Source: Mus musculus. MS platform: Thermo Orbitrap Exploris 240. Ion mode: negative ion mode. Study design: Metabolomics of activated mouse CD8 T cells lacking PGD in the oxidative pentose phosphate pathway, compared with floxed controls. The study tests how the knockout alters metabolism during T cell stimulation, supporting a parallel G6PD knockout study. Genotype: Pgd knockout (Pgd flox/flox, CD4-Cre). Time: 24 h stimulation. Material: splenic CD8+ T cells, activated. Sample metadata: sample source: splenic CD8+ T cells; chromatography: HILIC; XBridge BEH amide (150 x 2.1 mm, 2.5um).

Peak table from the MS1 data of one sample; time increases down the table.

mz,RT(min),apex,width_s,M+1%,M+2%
100.934,8.15,6.9e4,21,-,-
129.031,8.15,6.8e4,18,-,-
269.979,8.15,5.3e4,10,-,-
423.060,8.15,5.2e4,13,-,-
87.009,8.17,4.0e5,47,-,-
355.072,8.17,1.9e5,19,19,-
115.021,8.17,1.3e5,21,-,-
176.002,8.17,1.2e5,12,-,-
291.098,8.17,1.2e5,18,22,-
293.034,8.17,1.1e5,14,14,-
307.122,8.17,1.0e5,14,-,-
179.056,8.17,9.7e4,17,-,-
192.998,8.17,7.7e4,22,-,-
235.119,8.17,6.0e4,49,-,-
217.034,8.17,5.5e4,16,-,-
313.023,8.17,4.8e4,18,-,-
287.990,8.17,4.7e4,14,-,-
89.046,8.17,4.5e4,12,-,-
89.006,8.17,4.4e4,7,-,-
197.004,8.17,4.4e4,20,-,-
463.053,8.17,4.1e4,8,-,-
458.021,8.17,4.0e4,14,36,45
112.986,8.18,7.6e5,36,-,-
164.072,8.18,4.1e5,3,-,-
157.012,8.18,1.9e5,23,-,-
218.982,8.18,3.3e4,15,-,-
91.004,8.20,6.4e5,14,-,-
202.079,8.20,3.2e5,27,-,-
379.096,8.20,2.0e5,10,20,-
270.975,8.20,1.7e5,21,-,-
331.033,8.20,1.6e5,18,-,-
273.125,8.20,1.4e5,15,19,-
134.866,8.20,1.2e5,21,-,-
222.012,8.20,6.1e4,17,-,-
266.890,8.20,5.6e4,24,-,-
188.093,8.20,5.4e4,10,-,-
234.049,8.20,5.2e4,15,-,-
399.058,8.20,4.4e4,12,-,-
223.009,8.20,4.3e4,19,-,-
165.023,8.20,4.0e4,38,-,-
268.888,8.20,4.0e4,25,-,-
76.779,8.20,3.8e4,14,-,-
186.052,8.20,3.8e4,7,-,-
229.135,8.22,4.3e5,14,18,-
373.083,8.22,4.0e5,21,21,-
177.957,8.22,2.9e5,21,-,-
179.955,8.22,1.3e5,21,-,-
188.052,8.22,1.2e5,6,-,-
174.956,8.22,9.8e4,18,-,-
142.051,8.22,9.4e4,11,-,-
146.908,8.22,7.7e4,70,-,-
703.212,8.22,7.6e4,9,42,-
287.058,8.22,7.4e4,8,-,-
707.183,8.22,6.1e4,15,37,-
211.009,8.22,5.5e4,17,-,-
463.115,8.22,5.4e4,10,-,-
275.856,8.22,4.7e4,31,-,-
329.094,8.22,4.4e4,12,-,-
201.088,8.22,4.2e4,10,-,-
217.012,8.22,4.1e4,19,-,-
423.122,8.22,3.8e4,7,-,-
114.025,8.22,3.7e4,6,-,-
205.053,8.22,3.7e4,21,-,-
725.194,8.22,3.5e4,17,45,-
155.010,8.22,3.4e4,22,-,-
132.868,8.23,4.7e5,47,-,-
685.201,8.23,4.2e5,20,42,9
227.691,8.23,2.6e5,10,-,-
235.045,8.23,1.9e5,16,-,-
243.081,8.23,1.4e5,19,-,-
163.018,8.23,1.0e5,10,-,-
570.213,8.23,8.0e4,8,27,-
395.065,8.23,5.8e4,18,-,-
389.057,8.23,5.8e4,9,-,-
330.037,8.23,4.1e4,16,-,-
369.067,8.23,3.8e4,17,-,-
103.040,8.25,5.7e5,8,4,-
201.058,8.25,2.8e5,10,7,-
130.051,8.25,1.5e5,10,-,-
263.094,8.25,1.4e5,16,12,-
307.103,8.25,1.0e5,11,-,-
116.035,8.25,6.9e4,10,-,-
552.202,8.25,6.7e4,8,-,-
217.108,8.25,6.2e4,11,-,-
273.066,8.25,4.2e4,30,-,-
667.191,8.25,4.2e4,12,-,-
262.098,8.25,3.4e4,14,-,-
316.121,8.27,4.0e5,9,12,-
318.029,8.27,9.6e4,13,-,-
200.061,8.27,9.4e4,10,-,-
148.907,8.27,3.6e4,60,-,-
147.045,8.29,5.1e5,6,-,-
254.080,8.29,4.0e5,13,9,31
88.041,8.29,3.5e5,14,-,-
227.693,8.29,2.0e5,5,-,-
315.125,8.29,1.0e5,8,-,-
286.091,8.29,6.5e4,12,-,-
509.647,8.29,6.0e4,13,-,-
281.099,8.30,1.6e5,13,11,-
188.972,8.30,9.3e4,14,-,-
84.991,8.30,5.3e4,26,-,-
171.028,8.30,3.9e4,60,-,-
321.081,8.30,3.4e4,13,-,-
146.082,8.30,3.3e4,12,-,-
322.077,8.32,9.0e4,12,12,-
194.046,8.32,6.3e4,21,-,-
219.101,8.32,3.5e4,12,-,-
445.199,8.32,3.4e4,8,-,-
261.041,8.34,3.8e4,16,-,-
218.113,8.34,3.6e4,8,-,-
240.085,8.34,3.6e4,16,-,-
370.135,8.36,2.6e5,7,12,-
271.070,8.36,8.5e4,16,-,-
125.900,8.38,5.2e5,35,-,-
94.981,8.38,3.8e5,9,-,-
225.065,8.38,7.4e4,14,-,-
285.086,8.38,5.5e4,14,-,-
173.008,8.38,5.2e4,8,-,-
248.925,8.38,4.3e4,8,-,-
164.067,8.38,4.2e4,9,-,-
307.068,8.38,3.5e4,18,-,-
216.088,8.40,3.5e5,17,10,-
232.059,8.40,9.2e4,21,-,-
326.018,8.40,3.5e4,15,-,-
134.865,8.41,5.9e5,7,-,-
132.868,8.41,5.7e5,11,-,-
127.001,8.41,4.6e5,9,-,-
119.035,8.41,3.5e5,57,-,-
204.064,8.41,6.1e4,16,-,-
182.964,8.41,5.3e4,25,-,-
226.954,8.41,3.2e4,23,-,-
125.900,8.43,5.5e5,21,-,-
121.030,8.43,4.5e5,34,-,-
155.874,8.45,7.7e4,55,-,-
340.032,8.45,4.4e4,17,-,-
164.067,8.45,3.8e4,16,-,-
222.030,8.45,3.6e4,21,-,-
136.007,8.47,1.3e5,10,-,-
246.075,8.47,1.0e5,20,11,-
299.936,8.47,3.8e4,20,-,-
157.872,8.47,3.7e4,26,-,-
202.987,8.52,1.4e5,28,-,-
94.981,8.54,4.2e5,10,-,-
160.062,8.54,2.4e5,10,7,-
196.073,8.54,2.3e5,13,-,-
170.833,8.54,2.0e5,10,-,-
187.010,8.54,5.4e4,29,-,-
123.902,8.56,7.5e5,18,-,-
142.051,8.56,7.8e4,14,-,-
144.067,8.58,1.9e5,12,4,-
116.035,8.58,6.5e4,13,-,-
116.973,8.58,4.5e4,19,-,-
102.020,8.61,2.4e5,4,-,-
204.913,8.61,5.0e4,24,-,-
198.075,8.63,7.3e4,22,-,-
134.866,8.65,7.0e5,7,-,-
179.038,8.65,3.9e4,28,-,-
270.943,8.65,3.3e4,20,-,-
217.003,8.67,3.1e5,32,6,-
228.932,8.67,5.0e4,24,-,-
74.025,8.67,4.5e4,51,-,-
170.833,8.69,5.0e5,9,4,78
168.836,8.69,3.1e5,13,-,-
136.863,8.69,2.4e5,31,-,-
174.829,8.69,1.1e5,5,-,-
180.926,8.69,3.9e4,18,-,-
92.928,8.69,3.3e4,13,-,-
188.046,8.69,3.3e4,12,-,-
188.939,8.71,1.3e5,25,-,-
144.030,8.71,1.2e5,17,-,-
204.971,8.71,7.0e4,23,-,-
181.009,8.71,6.4e4,23,-,-
126.020,8.71,5.7e4,12,-,-
177.077,8.73,5.0e4,51,-,-
182.032,8.75,7.0e4,10,-,-
75.009,8.77,2.0e5,23,-,-
232.020,8.77,1.6e5,6,-,-
190.010,8.77,8.4e4,4,-,-
323.024,8.77,7.1e4,4,-,-
255.982,8.77,6.5e4,4,-,-
207.976,8.77,3.3e4,4,-,-
132.868,8.79,7.3e5,53,-,-
227.691,8.79,1.3e5,4,-,-
263.899,8.79,7.2e4,6,-,-
261.902,8.79,5.9e4,7,-,-
317.016,8.79,4.9e4,6,-,-
171.103,8.79,4.9e4,430,-,-
297.070,8.79,3.6e4,8,-,-
306.049,8.81,1.2e5,48,13,-
447.061,8.81,3.4e4,14,-,-
134.866,8.82,1.6e5,11,-,-
293.099,8.82,6.7e4,27,-,-
242.078,8.82,5.2e4,14,19,-
211.001,8.82,4.5e4,10,-,-
123.902,8.84,7.6e5,6,-,-
128.032,8.84,5.9e5,7,5,4
128.029,8.84,1.2e5,4,-,-
597.084,8.84,8.7e4,11,23,-
213.013,8.84,8.3e4,28,-,-
509.647,8.84,7.8e4,25,-,-
